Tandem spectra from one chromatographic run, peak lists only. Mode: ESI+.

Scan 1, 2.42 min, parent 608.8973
147.1097(233),
163.0705(275),
167.0681(225),
243.1330(275),
265.1407(792),
267.1186(417),
267.1577(275),
269.1388(392),
270.1457(867),
288.1504(384),
295.1223(325),
297.1320(250),
323.1134(267),
325.1322(275),
337.1022(483),
343.1587(233),
365.1370(1000),
366.1390(392),
389.2109(225),
559.3143(408),
561.3282(317),
606.2169(300)

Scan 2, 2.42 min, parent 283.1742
95.0831(316),
123.0409(303),
126.1031(395),
135.0439(329),
135.1178(303),
138.0595(316),
149.0898(303),
153.1272(316),
157.1263(316),
159.0887(303),
173.1303(303),
183.1116(355),
211.0971(448),
221.1145(382),
222.1623(329),
247.1267(474),
249.1499(342),
265.1383(1000),
267.1866(329),
269.0781(355),
275.0992(342),
281.1331(895)

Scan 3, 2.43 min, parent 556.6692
110.0715(471),
129.1025(1000),
159.1138(311),
169.0978(311),
186.1237(252),
187.1115(370),
189.0849(277),
212.1431(294),
213.0813(286),
253.0906(420),
283.1522(252),
343.1917(303),
347.1477(958),
352.1643(319),
365.1406(244),
425.2103(244),
471.2832(261),
550.6113(328),
550.9489(387),
552.3053(319),
554.2727(244),
554.6859(303)

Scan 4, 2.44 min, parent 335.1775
106.0373(517),
120.0795(533),
131.0446(383),
135.0924(450),
143.0945(450),
143.1181(917),
149.0596(1000),
150.0649(984),
170.0779(417),
215.0692(367),
223.8279(584),
237.1529(450),
264.0339(450),
281.1270(383),
290.1725(433),
291.1521(450),
314.6743(400),
314.7080(417),
317.1444(683),
317.8813(433),
318.1310(383),
327.1429(467)

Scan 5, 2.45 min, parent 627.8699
110.0709(670),
187.1089(440),
203.0696(343),
229.1205(527),
253.0940(944),
265.1431(333),
283.1511(587),
333.6826(370),
334.1485(414),
334.1831(367),
337.1984(634),
343.1985(307),
352.1612(770),
411.7057(493),
447.2476(590),
480.2183(1000),
481.2272(447),
503.7854(327),
551.2998(333),
579.2866(580),
595.2844(403),
596.3107(410)

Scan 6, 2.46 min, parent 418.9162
101.0705(95),
106.0497(666),
110.0702(322),
129.0651(127),
129.1029(117),
187.1068(98),
203.0642(107),
220.1079(101),
221.0759(560),
222.0805(150),
226.1198(94),
253.0936(519),
325.1866(88),
333.6843(153),
334.1493(146),
352.1610(273),
365.1905(97),
383.8674(300),
384.2028(163),
412.8799(1000),
413.2131(879),
413.8784(90)

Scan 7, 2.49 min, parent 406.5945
102.0534(241),
129.1006(384),
147.0778(786),
147.1154(438),
157.0627(250),
173.1277(402),
175.0699(938),
199.1865(402),
224.0602(259),
233.0863(482),
240.1386(339),
253.1231(277),
260.1620(313),
270.1422(1000),
275.1713(393),
284.1711(241),
288.1548(348),
323.9183(277),
341.2593(250),
369.2285(277),
390.1986(393),
400.8964(723)

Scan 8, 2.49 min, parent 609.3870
129.1011(246),
192.0812(170),
265.1013(222),
266.1443(216),
267.1234(164),
267.1547(1000),
269.1273(193),
270.1424(286),
286.1464(210),
294.1352(181),
297.1297(205),
297.1727(228),
337.1042(228),
365.0788(187),
365.1364(649),
366.1412(164),
386.2032(257),
390.2005(205),
397.1767(175),
446.2043(181),
501.5445(205),
560.3020(175)

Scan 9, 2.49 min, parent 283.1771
99.0436(328),
107.0875(269),
111.0763(210),
137.1454(244),
155.0499(219),
167.1068(227),
180.1137(202),
187.1723(202),
193.0606(260),
207.1030(202),
212.9897(227),
218.1388(219),
221.0792(202),
225.0284(319),
235.1458(260),
240.1107(202),
242.1515(210),
246.9769(227),
251.0933(227),
251.9983(202),
265.1407(1000),
281.1367(890)

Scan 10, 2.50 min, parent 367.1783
323.1509(50),
349.1418(117),
365.1367(1000)

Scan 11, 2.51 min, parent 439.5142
106.0513(56),
110.0699(95),
129.1027(70),
186.1234(45),
221.0781(53),
253.0916(43),
430.4702(95),
430.9694(54),
434.9733(169),
435.2260(131),
435.4767(51),
435.7302(47),
437.2365(1000)

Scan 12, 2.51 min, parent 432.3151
133.0856(244),
177.1122(217),
178.1190(45),
221.1386(85),
266.1585(42),
283.1780(76),
309.1901(63),
327.1990(64),
371.2278(149),
372.2351(43),
415.2526(1000),
416.2567(220),
417.2596(49)

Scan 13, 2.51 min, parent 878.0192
115.0782(441),
279.1405(458),
342.1301(678),
365.1888(508),
373.0421(458),
404.8148(492),
483.1796(695),
539.1876(899),
558.2871(475),
618.7182(441),
651.1236(492),
661.8275(1000),
676.3607(525),
688.3981(525),
702.3745(458),
720.6129(458),
728.4133(525),
745.7690(458),
768.4162(678),
825.9319(576),
868.9573(729),
876.3671(475)

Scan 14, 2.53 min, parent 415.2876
133.0642(80),
133.0865(1000),
134.0821(106),
172.1345(115),
177.1126(974),
178.1137(106),
201.1245(155),
219.1175(106),
221.1404(80),
242.1450(83),
250.0859(112),
265.1610(120),
268.1038(77),
268.1624(97),
273.1077(75),
283.1716(109),
327.1996(89),
331.0272(77),
368.6848(89),
371.2229(126),
396.1505(97),
413.2104(89)

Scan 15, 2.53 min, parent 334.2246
105.0356(134),
147.0755(143),
149.0583(574),
150.0627(124),
160.1330(1000),
161.1380(138),
173.1278(99),
175.0701(198),
191.0655(62),
201.1230(134),
207.0656(71),
215.1263(217),
216.1300(122),
229.1542(78),
247.1626(461),
248.1670(88),
270.1439(244),
286.1812(69),
316.1838(251),
317.1880(83),
318.2125(71),
334.2226(166)

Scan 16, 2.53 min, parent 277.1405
98.0665(95),
103.0561(195),
115.0526(99),
119.0382(92),
120.0804(687),
132.1027(99),
147.0600(99),
149.0607(92),
163.1086(95),
166.0848(1000),
167.1451(111),
170.0727(95),
186.0948(149),
189.1029(115),
192.1085(92),
231.1121(615),
232.1189(168),
241.1458(176),
254.0727(103),
259.1105(118),
275.0860(92),
275.1519(118)

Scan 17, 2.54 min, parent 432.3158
133.0866(246),
177.1128(222),
221.1369(139),
371.2283(82),
415.2541(1000),
416.2570(261),
417.2549(52)

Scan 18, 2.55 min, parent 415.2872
110.0998(80),
117.0896(77),
131.0690(203),
132.0776(89),
133.0856(1000),
149.0655(89),
170.0546(77),
177.1118(445),
178.1144(153),
179.1264(74),
195.1196(77),
204.1235(145),
221.1372(354),
256.1432(89),
265.1646(180),
283.0269(80),
283.1761(168),
309.1883(91),
327.2043(97),
328.6549(89),
356.2115(91),
371.2222(147)

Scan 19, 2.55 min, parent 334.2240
97.0650(74),
105.0328(242),
106.0369(81),
147.0768(219),
149.0590(1000),
150.0619(245),
151.0663(81),
160.1344(739),
166.0955(94),
173.1303(87),
175.0700(287),
177.0475(103),
201.1519(90),
206.0969(77),
212.1170(81),
219.9659(81),
229.1568(161),
247.1662(394),
257.1479(81),
286.0856(84),
299.1866(77),
316.1853(174)

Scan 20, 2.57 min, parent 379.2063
105.0337(431),
115.1059(397),
119.0620(379),
123.0828(379),
143.0988(414),
155.0869(362),
177.0898(379),
195.1100(431),
207.0627(362),
209.1277(483),
250.0670(431),
253.0501(604),
258.1198(431),
287.1290(379),
311.7924(379),
321.0439(449),
337.1128(707),
338.1332(431),
342.1924(379),
354.1749(449),
361.1686(397),
377.1813(1000)

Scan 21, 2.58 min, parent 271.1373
111.0468(333),
125.0595(429),
129.0550(310),
139.0775(310),
145.0485(310),
152.0661(321),
183.0830(333),
185.0889(357),
187.0742(333),
193.0880(405),
205.1332(369),
209.1578(369),
211.0863(333),
229.0148(488),
231.0472(452),
247.0284(1000),
248.0240(429),
249.0611(560),
253.1417(500),
254.0979(381),
263.1291(333),
265.0295(440)

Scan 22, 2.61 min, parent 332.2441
105.0329(226),
106.0378(64),
115.0547(64),
116.9863(62),
121.1034(64),
148.0913(62),
149.0598(1000),
150.0648(144),
157.0988(62),
167.0652(62),
172.0776(100),
172.1350(79),
173.1303(469),
181.1315(67),
184.1057(72),
201.1234(377),
203.0922(110),
205.0820(72),
212.0388(69),
245.1813(85),
278.1281(82),
315.1274(67)

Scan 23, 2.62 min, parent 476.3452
133.0851(166),
177.1128(227),
221.1369(125),
265.1649(63),
309.1926(54),
362.1327(41),
371.2227(48),
415.2531(43),
459.2797(1000),
460.2837(106),
461.2873(111)

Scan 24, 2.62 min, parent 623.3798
110.0700(404),
215.1362(1000),
217.0841(413),
221.0730(356),
243.1347(327),
281.1375(375),
283.1483(664),
297.1533(298),
307.1149(442),
307.1491(404),
309.1305(538),
323.1439(308),
337.1031(750),
365.1360(692),
366.1405(538),
381.1591(327),
447.1885(375),
473.1797(356),
480.2246(346),
550.3207(298),
577.2649(375),
621.3616(327)

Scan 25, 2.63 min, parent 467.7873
110.0721(706),
129.1013(510),
141.1059(529),
187.1041(765),
215.0953(588),
235.1486(1000),
237.1360(824),
244.1477(529),
254.0975(569),
254.1677(529),
258.1644(804),
265.1377(628),
267.1528(961),
271.2021(510),
290.0828(510),
294.1313(588),
340.1505(549),
352.1629(863),
365.1869(510),
392.1425(588),
452.2465(510),
461.9122(510)

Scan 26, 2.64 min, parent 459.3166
95.0657(82),
133.0863(1000),
134.0838(125),
142.0878(82),
159.1013(117),
177.1123(719),
177.8287(87),
178.1172(125),
221.1376(346),
222.1445(117),
233.0800(98),
239.1491(98),
265.1623(218),
266.2028(79),
267.1530(90),
314.9918(76),
353.2177(104),
371.2331(147),
415.2543(98),
416.2531(106),
452.1959(82),
455.9707(84)

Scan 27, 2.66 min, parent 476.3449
133.0859(194),
177.1121(215),
178.1162(44),
221.1374(114),
265.1638(41),
279.1378(45),
371.2288(56),
399.1468(45),
415.2536(41),
459.2804(1000),
460.2829(225),
461.2885(78)

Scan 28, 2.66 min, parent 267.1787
115.0552(51),
128.0614(111),
129.0697(52),
141.0698(80),
144.0552(43),
145.0659(54),
159.0810(68),
173.0580(54),
187.0754(122),
221.1152(65),
249.1122(1000),
250.1158(173),
265.1410(57)

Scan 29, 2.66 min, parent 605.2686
110.0686(210),
146.0780(244),
153.0608(218),
187.0778(244),
204.0783(210),
213.1231(302),
236.0917(218),
249.1115(487),
251.1101(218),
252.1300(386),
261.1167(244),
279.1371(218),
361.1537(218),
365.1335(1000),
374.1373(311),
443.2245(261),
445.1170(261),
479.6634(227),
521.1918(261),
521.6895(336),
602.7988(286),
603.2300(252)

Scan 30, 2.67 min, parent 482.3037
105.0358(324),
113.0018(311),
141.1108(419),
147.0793(311),
190.0584(365),
197.0981(392),
199.1286(311),
205.0814(324),
217.0712(351),
233.1287(351),
241.1469(324),
257.1083(311),
267.1599(1000),
268.1626(392),
303.1205(662),
317.1728(324),
319.1090(338),
323.1743(446),
332.1244(324),
370.1447(311),
400.1606(338),
405.1308(338)

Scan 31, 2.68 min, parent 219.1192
103.0538(249),
115.0566(575),
116.0588(207),
117.0687(202),
128.0629(306),
129.0706(217),
131.0473(207),
131.0864(233),
137.0592(161),
141.0699(197),
145.0651(254),
155.0642(425),
157.0617(243),
158.0698(295),
159.0791(616),
169.0629(223),
174.0669(471),
176.0816(212),
189.0914(1000),
190.0944(337),
201.0902(756),
217.1064(192)

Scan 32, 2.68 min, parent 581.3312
159.0770(326),
167.0716(511),
187.0715(482),
204.1341(703),
205.0913(296),
249.1103(585),
265.1400(296),
267.1200(415),
267.1528(348),
286.1419(652),
303.2002(326),
337.1075(830),
340.1489(348),
365.1364(674),
366.1380(363),
387.1449(333),
390.2338(474),
417.1562(1000),
420.1542(370),
519.2860(311),
579.2062(385),
579.6407(311)

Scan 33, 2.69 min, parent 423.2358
94.0411(383),
95.0463(450),
120.0774(400),
123.0486(416),
165.0595(433),
167.0727(1000),
221.0407(400),
245.0309(416),
250.1198(750),
259.1047(400),
265.1076(400),
290.1613(633),
300.9666(433),
305.0875(467),
308.0300(400),
321.1011(467),
328.2840(416),
336.2277(400),
339.1505(400),
346.1318(450),
372.7120(433),
421.2094(850)

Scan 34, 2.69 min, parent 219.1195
105.0292(107),
115.0539(158),
128.0623(155),
129.0698(158),
131.0484(116),
137.0585(119),
141.0685(175),
155.0666(141),
156.0752(102),
157.0608(102),
159.0804(311),
169.0646(138),
173.0820(119),
174.0650(153),
175.0745(96),
185.1107(124),
187.0719(110),
189.0910(1000),
190.0933(124),
191.1063(110),
201.0907(206),
217.1023(170)

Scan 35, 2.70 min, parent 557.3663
120.0817(180),
129.1002(279),
132.1000(114),
139.1268(99),
171.0854(103),
172.1429(103),
181.0509(1000),
182.0523(165),
186.1257(143),
187.0825(110),
199.0617(206),
201.1238(162),
228.1337(169),
285.1542(136),
299.2043(143),
325.0912(121),
325.7169(99),
343.1037(415),
414.2359(140),
470.1703(99),
552.0170(107),
552.7786(110)

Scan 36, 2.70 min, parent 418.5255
121.0641(311),
129.1021(570),
132.1003(1000),
141.1030(415),
143.1188(467),
163.0731(370),
186.1226(296),
195.1129(281),
223.1467(281),
233.0801(274),
236.1742(281),
248.1373(422),
249.1091(259),
267.1484(259),
290.1627(267),
365.1921(267),
367.1557(267),
402.2335(274),
402.4917(378),
413.7374(400),
413.9954(556),
416.2503(259)

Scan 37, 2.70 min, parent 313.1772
98.9822(58),
103.0535(144),
105.0093(49),
105.0348(191),
120.0811(448),
121.0994(56),
149.0594(1000),
150.0621(72),
151.0379(144),
152.0466(80),
163.1162(49),
166.0854(74),
167.1027(84),
209.1205(72),
227.1358(56),
237.0959(53),
251.1845(56),
279.1404(128),
281.1437(49),
291.0775(60),
295.0768(80),
311.1536(51)

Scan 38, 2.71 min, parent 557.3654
110.0727(411),
129.1016(1000),
173.1346(284),
177.1136(411),
181.0515(579),
201.1238(358),
299.2146(421),
312.2033(295),
327.0731(337),
343.0993(442),
365.1446(611),
372.1900(295),
397.6581(305),
402.4898(337),
413.2379(516),
471.1882(305),
485.2815(305),
514.9410(284),
543.2950(358),
555.2761(347),
555.2909(421),
555.6382(453)

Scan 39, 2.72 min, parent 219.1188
103.0552(341),
105.0319(304),
115.0545(254),
129.0681(391),
130.0428(196),
131.0522(500),
131.0841(435),
132.0593(196),
135.0809(188),
145.0629(326),
148.1010(203),
157.0608(290),
160.9910(232),
163.0766(319),
169.0648(420),
174.0656(370),
175.0716(304),
189.0647(181),
189.0907(1000),
190.1005(203),
191.0720(181),
201.0943(413)

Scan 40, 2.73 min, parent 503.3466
131.0713(152),
133.0860(1000),
134.0892(75),
175.0961(106),
177.1120(567),
178.1144(70),
181.0473(88),
183.1062(70),
221.1390(250),
239.1499(124),
261.1064(106),
265.1615(284),
267.1589(108),
309.1907(180),
327.2078(77),
353.2163(113),
354.2213(88),
390.2393(72),
397.2537(85),
415.2582(93),
459.2787(121),
492.4753(82)

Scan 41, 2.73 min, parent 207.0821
95.0152(89),
103.0545(83),
107.0874(93),
119.0479(323),
145.0297(86),
147.0438(754),
149.0167(141),
149.1026(99),
149.1311(115),
151.1091(128),
157.0390(205),
158.0386(83),
171.0750(83),
175.0384(1000),
176.0436(141),
179.0700(109),
179.1036(86),
180.0775(89),
186.0857(83),
191.0573(96),
192.0420(131),
198.1097(93)

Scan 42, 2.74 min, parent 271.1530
129.0655(406),
153.0191(578),
155.0770(391),
155.1116(406),
156.1012(438),
167.0321(484),
189.0413(641),
205.1019(438),
209.1162(391),
213.1122(703),
218.0916(391),
233.0780(641),
233.1154(500),
237.1143(562),
246.1837(406),
249.0996(422),
251.0773(594),
253.1152(1000),
269.0695(547),
269.1321(672),
269.1713(875),
269.2216(422)

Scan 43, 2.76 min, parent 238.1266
93.0692(57),
103.0543(208),
120.0810(1000),
121.0830(78),
158.0597(47),
166.0860(190),
192.1017(533),
193.1050(53)

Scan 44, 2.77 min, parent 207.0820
99.0411(41),
105.0329(54),
107.0490(48),
107.0854(40),
119.0489(164),
123.0801(59),
147.0441(541),
149.0560(73),
149.0977(125),
151.0791(48),
151.1108(66),
167.1078(40),
175.0382(1000),
176.0397(101),
177.0498(41),
179.0661(105),
192.0423(163),
194.0461(47)

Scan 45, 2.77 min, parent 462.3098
103.0225(136),
110.0714(69),
140.9668(67),
147.0470(676),
159.0930(71),
170.0764(74),
189.0938(131),
191.0719(388),
192.0850(76),
201.1239(85),
233.1195(117),
235.0978(195),
237.1366(76),
277.1418(80),
279.1280(264),
280.1230(83),
367.1793(97),
368.1818(71),
369.1357(67),
409.2269(1000),
410.2253(416),
411.2333(64)

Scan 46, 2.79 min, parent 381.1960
119.0881(117),
121.0402(444),
132.0936(135),
181.0524(187),
184.0033(109),
187.1493(152),
189.0893(109),
194.1187(187),
212.0968(122),
235.1121(109),
254.1013(117),
276.0945(109),
302.0920(130),
319.1661(178),
321.1711(183),
324.1293(135),
325.2255(109),
334.1338(109),
343.0501(117),
363.1559(1000),
365.6714(113),
379.1961(187)

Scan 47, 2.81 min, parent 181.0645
97.9680(192),
107.0874(217),
108.0210(650),
109.0281(192),
110.0386(392),
110.0727(250),
113.0609(208),
123.0095(467),
125.0293(200),
130.9990(200),
133.0551(175),
133.1009(292),
138.0331(200),
139.0400(175),
141.9599(300),
142.0314(233),
153.0551(1000),
159.0660(200),
161.9705(183),
167.0295(208),
171.0639(475),
178.9972(192)

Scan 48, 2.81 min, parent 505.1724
129.1058(406),
167.0732(344),
173.0126(359),
177.1639(359),
181.0497(1000),
182.0424(391),
187.0770(344),
223.0641(375),
237.0366(453),
249.0526(422),
255.0123(375),
261.2082(375),
273.0321(578),
290.0472(406),
311.1854(375),
321.0938(375),
324.0719(422),
350.1678(406),
360.0781(359),
412.9434(422),
492.1710(406),
502.1208(594)

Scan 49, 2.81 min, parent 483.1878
140.0464(91),
153.0570(51),
181.0495(1000),
182.0537(63),
199.0613(94),
207.0681(44),
231.0652(132),
325.0903(112),
343.1029(114),
344.1018(47)

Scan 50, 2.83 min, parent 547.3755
117.0897(67),
131.0707(84),
133.0863(1000),
175.0957(160),
177.1120(886),
178.1166(123),
206.9713(104),
219.1264(93),
221.1379(385),
265.1610(253),
309.1894(186),
327.2033(95),
337.1048(84),
353.2179(130),
364.1577(88),
371.2238(114),
398.2612(107),
459.2745(104),
503.2957(114),
504.3115(100),
529.3427(86),
545.1486(81)

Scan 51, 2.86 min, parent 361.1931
105.0331(257),
107.0492(101),
157.0657(65),
163.0749(1000),
164.0784(117),
167.0707(113),
181.0847(283),
189.0901(252),
190.0752(69),
195.0798(80),
205.0646(69),
207.1009(61),
221.0600(70),
253.0845(64),
257.1168(97),
284.1018(65),
285.1155(238),
299.1292(72),
311.1265(91),
315.1199(129),
317.1387(262),
343.1565(165)

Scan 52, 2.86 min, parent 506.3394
99.0238(99),
101.0381(88),
103.0203(159),
145.0676(164),
147.0468(901),
149.1328(79),
189.0971(173),
191.0728(512),
209.1516(233),
213.1862(121),
235.0970(181),
279.1212(216),
307.1570(90),
317.0740(85),
337.1042(153),
365.2022(85),
411.2040(258),
418.1719(79),
453.2500(1000),
454.2519(340),
455.2569(110),
456.6548(90)

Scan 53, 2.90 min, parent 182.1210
107.0706(155),
131.0401(45),
154.0764(84),
163.1329(1000),
164.1361(100)

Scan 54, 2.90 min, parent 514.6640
129.1030(656),
143.1181(1000),
151.0367(378),
171.1150(319),
181.0506(328),
186.1239(504),
200.1467(235),
212.0882(361),
227.0970(260),
228.1329(571),
247.1322(336),
257.0638(235),
267.1556(361),
268.1646(344),
271.0995(353),
298.1793(235),
352.1315(344),
372.1876(303),
398.9599(235),
414.2489(529),
482.4500(235),
508.6115(386)

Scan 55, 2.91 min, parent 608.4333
133.0863(274),
177.1115(139),
222.1418(66),
265.1626(150),
267.1570(182),
268.1556(81),
309.1947(109),
327.1613(54),
327.2010(57),
459.2809(63),
503.3152(60),
543.3099(84),
543.5669(84),
547.3331(123),
548.3309(133),
591.3589(1000),
592.3632(294),
593.3613(130),
605.6694(101),
606.0012(75),
606.3364(167),
606.6724(63)

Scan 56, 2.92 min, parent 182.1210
107.0703(157),
163.1329(1000),
164.1372(128)

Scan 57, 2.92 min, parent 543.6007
129.1026(485),
133.0636(277),
137.0594(571),
147.1148(208),
155.1200(180),
163.0777(363),
165.0943(200),
181.0493(318),
186.1254(249),
204.1361(286),
205.1392(171),
210.0672(204),
295.1320(306),
327.1574(886),
328.1617(269),
345.1716(1000),
346.1683(330),
363.1822(808),
364.1875(208),
414.2332(163),
519.2796(212),
539.2925(180)

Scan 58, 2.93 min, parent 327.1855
103.0540(173),
107.0699(149),
122.0358(85),
123.0431(71),
131.0495(72),
133.0657(419),
137.0605(1000),
138.0651(64),
139.0631(64),
145.0650(126),
147.0788(57),
151.0759(241),
163.0759(815),
163.1332(385),
164.0809(96),
177.0964(50),
203.1060(115),
235.1110(79),
263.1054(75),
295.1357(352),
296.1406(69),
325.1985(168)

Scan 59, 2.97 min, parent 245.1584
93.0680(99),
97.1011(182),
107.0851(140),
108.0959(64),
109.1001(101),
121.1013(99),
125.0970(837),
126.0978(108),
143.1071(156),
153.0928(340),
158.9949(78),
161.1316(64),
171.1004(1000),
172.1026(106),
173.1180(76),
189.1121(904),
190.1149(69),
198.1805(152),
227.1292(547),
228.1321(218),
229.1337(90),
237.1013(99)

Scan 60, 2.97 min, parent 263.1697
103.0545(107),
107.0916(141),
109.1008(103),
123.0774(103),
125.0958(406),
143.1070(184),
160.9928(107),
168.1079(107),
171.1018(316),
175.9778(107),
189.1101(654),
204.1294(124),
205.0849(115),
209.1505(282),
227.1268(680),
227.1659(470),
228.1324(192),
232.0405(111),
235.0635(256),
245.1362(1000),
246.1385(154),
261.1087(184)

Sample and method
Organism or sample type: Homo sapiens
Mass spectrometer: maXis
Material: skin swab
Study: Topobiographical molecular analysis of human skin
